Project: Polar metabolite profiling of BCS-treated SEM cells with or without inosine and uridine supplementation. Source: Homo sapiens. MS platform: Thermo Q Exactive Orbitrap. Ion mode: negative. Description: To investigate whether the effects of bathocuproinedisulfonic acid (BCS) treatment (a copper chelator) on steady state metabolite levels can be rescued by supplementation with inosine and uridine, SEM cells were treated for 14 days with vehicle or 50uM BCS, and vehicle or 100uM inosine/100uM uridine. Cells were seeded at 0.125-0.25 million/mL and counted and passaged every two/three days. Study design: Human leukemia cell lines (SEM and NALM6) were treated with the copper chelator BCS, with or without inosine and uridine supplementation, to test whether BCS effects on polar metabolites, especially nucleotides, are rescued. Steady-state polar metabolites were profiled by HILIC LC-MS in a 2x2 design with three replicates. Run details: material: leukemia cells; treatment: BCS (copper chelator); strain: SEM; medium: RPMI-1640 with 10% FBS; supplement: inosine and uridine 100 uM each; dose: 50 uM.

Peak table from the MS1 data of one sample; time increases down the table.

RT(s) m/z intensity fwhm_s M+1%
5 103.040 3.3e4 7 -
6 192.024 2.8e4 8 -
6 120.047 2.3e4 9 -
6 138.861 2.2e4 13 -
9 164.117 5.7e4 17 -
9 249.977 3.1e4 13 -
9 132.931 3.1e4 30 -
9 155.011 2.8e4 15 -
10 338.343 2.7e4 26 -
10 155.019 2.6e4 96 -
10 152.048 2.4e4 8 -
11 149.098 3.1e4 11 -
11 282.280 2.8e4 7 -
11 194.047 2.5e4 27 -
11 173.047 2.5e4 7 -
11 352.991 2.0e4 7 -
11 105.937 1.9e4 17 -
11 994.942 1.8e4 12 -
12 398.958 2.4e4 18 -
13 163.114 4.5e5 15 -
13 112.989 1.2e5 8 -
13 159.104 2.8e4 91 -
13 94.984 2.6e4 12 -
13 170.029 2.6e4 65 -
15 114.938 4.4e4 13 -
15 269.101 3.2e4 25 -
15 77.970 2.7e4 6 -
16 198.987 2.7e4 31 -
16 197.978 2.4e4 22 -
16 169.124 2.1e4 15 -
16 155.109 1.9e4 8 -
16 178.052 1.8e4 8 -
17 138.021 7.1e5 73 -
17 396.970 7.0e4 10 -
17 108.023 2.7e4 14 -
17 119.036 2.1e4 15 -
18 106.042 2.1e5 7 -
18 134.037 2.8e4 11 -
18 148.053 2.4e4 13 -
18 745.560 2.3e4 23 -
18 141.032 2.0e4 13 -
18 260.918 1.9e4 14 -
19 228.014 2.5e4 28 -
19 76.988 2.1e4 20 -
21 141.022 3.4e4 8 -
21 365.009 2.1e4 12 -
22 163.063 3.4e4 19 -
22 139.011 2.8e4 19 -
22 120.058 2.6e4 11 -
22 173.047 2.2e4 5 -
22 170.083 2.0e4 8 -
23 594.964 2.6e4 91 -
23 241.181 1.9e4 10 -
24 125.901 3.2e4 38 -
24 199.008 2.3e4 24 -
25 190.037 2.1e4 34 -
27 147.031 4.4e5 46 -
27 139.977 2.0e4 11 -
28 112.989 1.1e5 14 -
28 141.022 2.5e4 12 -
28 328.183 1.9e4 5 -
29 360.888 2.5e4 90 -
29 130.016 2.3e4 14 -
29 99.045 2.0e4 6 -
30 194.941 2.3e4 6 -
30 167.059 2.1e4 20 -
30 149.037 2.0e4 25 -
31 127.041 2.8e4 96 -
31 285.271 2.1e4 16 -
31 154.052 1.9e4 13 -
31 333.019 1.8e4 14 -
33 257.213 2.0e4 12 -
33 153.993 1.9e4 22 -
34 396.970 7.0e4 14 -
35 166.958 2.1e4 19 -
36 254.015 3.4e4 78 -
36 766.543 2.2e4 22 -
37 141.093 2.5e4 16 -
37 166.052 2.3e4 32 -
37 254.919 2.3e4 11 -
39 299.913 2.6e4 26 -
39 338.974 2.3e4 29 -
39 235.134 2.0e4 24 -
39 192.031 1.9e4 12 -
40 313.239 2.1e4 24 -
40 227.129 2.1e4 18 -
40 192.024 2.1e4 23 -
40 319.899 2.1e4 23 -
40 211.135 2.0e4 22 -
41 167.018 3.7e4 79 -
41 822.584 2.6e4 12 -
41 130.052 2.2e4 18 -
41 260.929 2.1e4 13 -
41 289.029 2.1e4 12 -
42 750.549 2.8e4 50 -
43 530.465 3.4e4 24 -
43 211.098 1.9e4 14 -
45 216.993 2.6e4 64 -
45 380.977 2.3e4 41 -
45 242.961 1.9e4 11 -
45 270.135 1.8e4 23 -
46 139.011 3.0e4 38 -
46 260.918 2.7e4 36 -
46 151.995 2.1e4 12 -
46 210.932 2.1e4 7 -
47 241.145 2.8e4 62 -
47 292.192 2.0e4 14 -
48 297.917 3.1e4 96 -
48 227.093 2.1e4 11 -
48 99.045 2.0e4 24 -
48 194.047 1.8e4 13 -
49 141.022 3.7e4 18 -
49 168.083 3.2e4 92 -
49 163.063 2.2e4 19 -
49 337.311 2.0e4 37 -
49 299.913 1.9e4 11 -
51 112.000 2.5e4 63 -
51 102.056 2.2e4 44 -
51 243.160 2.1e4 31 -
51 194.941 2.0e4 12 -
52 766.543 2.3e4 23 -
52 275.979 1.9e4 7 -
53 124.005 4.0e4 32 -
54 311.296 2.1e4 40 -
54 209.003 2.1e4 35 -
54 197.978 2.0e4 14 -
55 283.191 2.7e4 36 -
55 211.146 2.3e4 28 -
55 253.145 2.3e4 16 -
55 242.221 2.2e4 31 -
57 440.872 1.9e4 26 -
58 282.252 2.4e4 26 -
58 155.987 2.2e4 25 -
58 76.988 2.0e4 38 -
58 165.998 1.9e4 26 -
59 189.005 3.1e4 42 -
59 119.036 2.2e4 11 -
59 325.166 1.9e4 11 -
59 92.026 1.9e4 8 -
60 302.928 3.1e4 52 -
60 212.166 2.7e4 42 -
60 149.110 2.1e4 17 -
60 133.042 1.9e4 17 -
61 175.026 7.6e5 62 -
61 141.022 3.8e4 12 -
61 183.104 2.7e4 43 -
61 211.098 2.6e4 20 -
61 227.129 2.5e4 6 -
61 229.145 2.1e4 17 -
61 285.271 2.1e4 37 -
63 179.011 2.8e4 96 -
63 380.862 2.0e4 13 -
63 289.029 1.8e4 7 -
63 210.932 1.8e4 12 -
64 124.053 2.5e4 26 -
65 473.283 8.9e4 8 -
65 352.322 7.5e4 8 -
65 151.995 2.1e4 22 -
65 141.093 2.0e4 32 -
65 161.047 2.0e4 19 -
66 242.961 3.1e4 7 -
66 388.969 2.8e4 26 -
66 130.052 2.6e4 16 -
66 166.958 2.5e4 36 -
66 417.950 1.8e4 14 -
67 299.202 1.9e4 24 -
69 159.067 3.0e4 92 -
69 309.153 2.8e4 26 -
69 219.940 2.0e4 54 -
69 196.026 1.9e4 40 -
69 102.056 1.8e4 11 -
70 141.022 4.1e4 28 -
70 199.008 2.8e4 59 -
70 199.955 2.6e4 11 -
70 190.037 2.1e4 11 -
71 112.989 1.2e5 26 -
71 303.974 2.5e4 16 -
71 870.591 2.4e4 20 -
71 211.146 2.4e4 7 -
71 184.962 2.4e4 25 -
71 440.872 2.0e4 22 -
72 143.036 2.6e4 58 -
72 149.037 2.4e4 51 -
72 260.929 2.1e4 14 -
72 170.083 2.1e4 20 -
72 227.129 2.0e4 16 -
72 309.101 1.9e4 13 -
73 106.042 1.4e5 6 -
73 120.058 2.7e4 35 -
73 398.958 2.7e4 71 -
73 139.011 2.4e4 12 -
73 144.977 1.9e4 24 -
73 142.052 1.9e4 13 -
73 314.168 1.8e4 13 -
73 117.057 1.8e4 10 -
75 394.938 3.9e4 12 -
75 229.959 2.8e4 53 -
75 94.977 2.4e4 6 -
75 198.987 2.2e4 30 -
75 299.187 1.8e4 8 -
